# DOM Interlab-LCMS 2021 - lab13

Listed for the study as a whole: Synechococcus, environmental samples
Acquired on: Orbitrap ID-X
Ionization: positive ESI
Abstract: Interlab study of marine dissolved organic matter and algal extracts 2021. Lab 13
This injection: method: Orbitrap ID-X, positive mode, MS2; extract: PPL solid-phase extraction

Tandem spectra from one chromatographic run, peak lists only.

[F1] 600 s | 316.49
(72.15 0.12) (165.25 0.14) (205.33 0.15) (221.34 0.12) (221.37 0.15)
(231.37 0.12) (249.40 0.43) (267.39 0.21) (267.42 1.00) (299.48 0.11)

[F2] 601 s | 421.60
(269.38 0.25) (283.41 0.26) (329.46 0.33) (343.49 0.27) (361.52 0.29)
(387.56 0.25) (389.55 0.40) (405.59 0.34) (421.60 1.00) (421.64 0.25)

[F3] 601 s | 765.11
(173.54 1.00) (173.55 0.21) (288.58 0.37) (295.54 0.11) (697.98 0.17)
(730.03 0.12) (730.39 0.11) (731.00 0.13) (765.07 0.11) (765.21 0.24)

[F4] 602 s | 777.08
(119.20 0.12) (165.25 0.11) (173.54 1.00) (173.55 0.21) (225.30 0.11)
(288.58 0.74) (289.58 0.12) (424.37 0.13) (777.13 0.18) (777.22 0.14)

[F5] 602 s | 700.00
(119.20 0.08) (151.23 0.10) (153.21 0.09) (163.24 0.08) (173.54 0.21)
(173.55 0.37) (288.58 1.00) (289.58 0.19) (699.96 0.23) (700.08 0.09)

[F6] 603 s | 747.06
(173.54 0.17) (173.55 0.09) (288.58 1.00) (289.58 0.22) (747.22 0.04)

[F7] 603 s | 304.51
(113.17 1.00) (114.18 0.06) (181.34 0.07) (209.36 0.08) (237.38 0.22)
(245.36 0.07) (255.41 0.36) (269.44 0.09) (304.53 0.06) (304.57 0.11)

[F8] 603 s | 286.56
(57.13 0.09) (86.15 0.27) (99.14 0.12) (113.17 0.11) (170.29 0.12)
(198.31 0.11) (255.41 0.23) (268.53 1.00) (286.56 0.53) (286.59 0.09)

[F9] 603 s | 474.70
(150.28 0.48) (373.69 0.25) (399.57 0.25) (417.60 0.33) (427.60 0.27)
(441.66 0.35) (445.63 0.35) (445.69 1.00) (459.66 0.36) (459.69 0.39)

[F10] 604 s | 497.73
(85.15 0.10) (89.13 0.17) (93.16 0.18) (95.18 0.09) (119.20 0.10)
(133.23 0.11) (141.21 0.09) (147.26 0.10) (289.50 0.16) (497.65 1.00)

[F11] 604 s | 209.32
(85.04 0.81) (93.16 0.43) (97.16 0.61) (121.22 0.37) (125.18 0.55)
(149.24 0.45) (163.27 0.65) (191.30 0.73) (209.32 1.00) (209.36 0.38)

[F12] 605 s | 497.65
(85.15 0.08) (89.13 0.14) (93.16 0.13) (119.20 0.09) (133.20 0.09)
(133.23 0.10) (147.26 0.08) (289.50 0.16) (449.63 0.10) (497.65 1.00)
